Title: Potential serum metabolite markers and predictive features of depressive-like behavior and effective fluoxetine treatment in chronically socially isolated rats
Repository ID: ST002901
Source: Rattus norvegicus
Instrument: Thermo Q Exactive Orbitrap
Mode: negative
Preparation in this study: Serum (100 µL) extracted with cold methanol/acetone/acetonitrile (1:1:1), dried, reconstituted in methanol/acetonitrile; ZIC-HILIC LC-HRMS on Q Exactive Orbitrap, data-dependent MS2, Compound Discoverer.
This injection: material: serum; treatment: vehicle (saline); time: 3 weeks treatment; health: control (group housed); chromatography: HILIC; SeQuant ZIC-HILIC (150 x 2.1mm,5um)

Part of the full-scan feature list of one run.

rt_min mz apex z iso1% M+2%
16.48 584.324 5.3e4 - - -
16.48 383.192 4.9e4 - - -
16.48 285.118 4.6e4 - - -
16.48 251.100 4.5e4 - - -
16.48 557.305 4.4e4 - - -
16.48 182.116 4.2e4 - - -
16.48 303.062 3.7e4 - - -
16.48 236.100 3.0e4 - - -
16.48 287.085 2.5e4 - - -
16.48 77.016 1.6e4 - - -
16.48 149.025 1.4e4 - - -
16.48 165.057 1.2e4 - - -
16.48 152.036 1.1e4 - - -
16.48 141.057 1.1e4 - - -
16.48 140.011 9.1e3 - - -
16.53 173.099 2.4e5 - - -
16.53 131.089 1.5e5 - - -
16.53 173.095 1.4e5 - - -
16.53 173.118 8.6e4 - - -
16.53 131.077 4.0e4 - - -
16.53 211.079 2.8e4 - - -
16.53 151.041 2.4e4 - - -
16.53 410.211 2.1e4 - - -
16.53 171.103 1.6e4 - - -
16.53 118.060 1.1e4 - - -
16.53 122.034 1.0e4 - - -
16.53 219.015 1.0e4 - - -
16.53 128.054 9.9e3 - - -
16.59 129.057 3.6e5 - - -
16.59 202.120 2.5e5 - - -
16.59 235.926 1.3e5 - - -
16.59 342.189 8.9e4 - - -
16.59 280.091 7.7e4 - - -
16.59 151.052 5.4e4 - - -
16.59 352.854 4.6e4 - - -
16.59 138.032 2.8e4 - - -
16.59 233.931 1.7e4 - - -
16.59 95.026 1.4e4 - - -
16.59 309.079 1.4e4 - - -
16.59 121.042 1.2e4 - - -
16.59 129.938 1.2e4 - - -
16.59 249.942 1.2e4 - - -
16.59 121.006 9.7e3 - - -
16.64 189.125 4.2e5 - - -
16.64 236.066 1.4e5 - - -
16.64 253.055 1.1e5 - - -
16.64 169.076 4.7e4 - - -
16.64 314.008 3.0e4 - - -
16.64 207.932 1.5e4 - - -
16.64 317.147 1.3e4 - - -
16.64 229.937 9.5e3 - - -
16.70 335.157 5.0e4 - - -
16.75 75.009 3.2e5 - - -
16.75 174.003 2.1e5 - - -
16.75 157.873 4.8e4 - - -
16.75 146.984 2.8e4 - - -
16.81 126.937 4.1e5 - - -
16.81 219.135 1.6e5 - - -
16.81 239.040 1.3e4 - - -
16.81 89.010 9.1e3 - - -
16.86 128.934 2.9e5 - - -
16.86 96.961 1.7e5 - - -
16.86 128.037 1.4e5 - - -
16.86 147.031 9.3e4 - - -
16.86 140.987 6.6e4 - - -
16.86 277.140 6.0e4 - - -
16.86 180.974 5.4e4 - - -
16.86 89.033 3.3e4 - - -
16.86 257.112 2.5e4 - - -
16.86 286.026 2.3e4 - - -
16.86 381.173 2.2e4 - - -
16.86 110.074 2.1e4 - - -
16.86 230.997 2.1e4 - - -
16.86 290.031 1.9e4 - - -
16.86 164.073 1.4e4 - - -
16.86 559.217 1.3e4 - - -
16.86 580.278 1.2e4 - - -
16.86 261.145 1.1e4 - - -
16.86 187.109 9.0e3 - - -
16.92 291.028 4.1e5 1 9 5
16.92 101.025 4.1e5 - - -
16.92 75.009 3.9e5 - - -
16.92 129.057 3.8e5 - - -
16.92 61.988 3.8e5 - - -
16.92 213.086 3.2e5 1 8 -
16.92 135.031 2.6e5 - - -
16.92 153.113 2.4e5 - - -
16.92 391.128 2.1e5 1 16 -
16.92 195.052 2.0e5 1 8 -
16.92 307.151 1.9e5 1 14 -
16.92 129.977 1.6e5 - - -
16.92 131.073 1.4e5 - - -
16.92 274.177 1.3e5 - - -
16.92 332.032 1.2e5 1 20 -
16.92 293.176 1.1e5 1 20 -
16.92 102.958 8.3e4 - - -
16.92 432.132 8.2e4 - - -
16.92 313.186 8.1e4 - - -
16.92 281.000 7.7e4 - - -
16.92 149.046 6.2e4 - - -
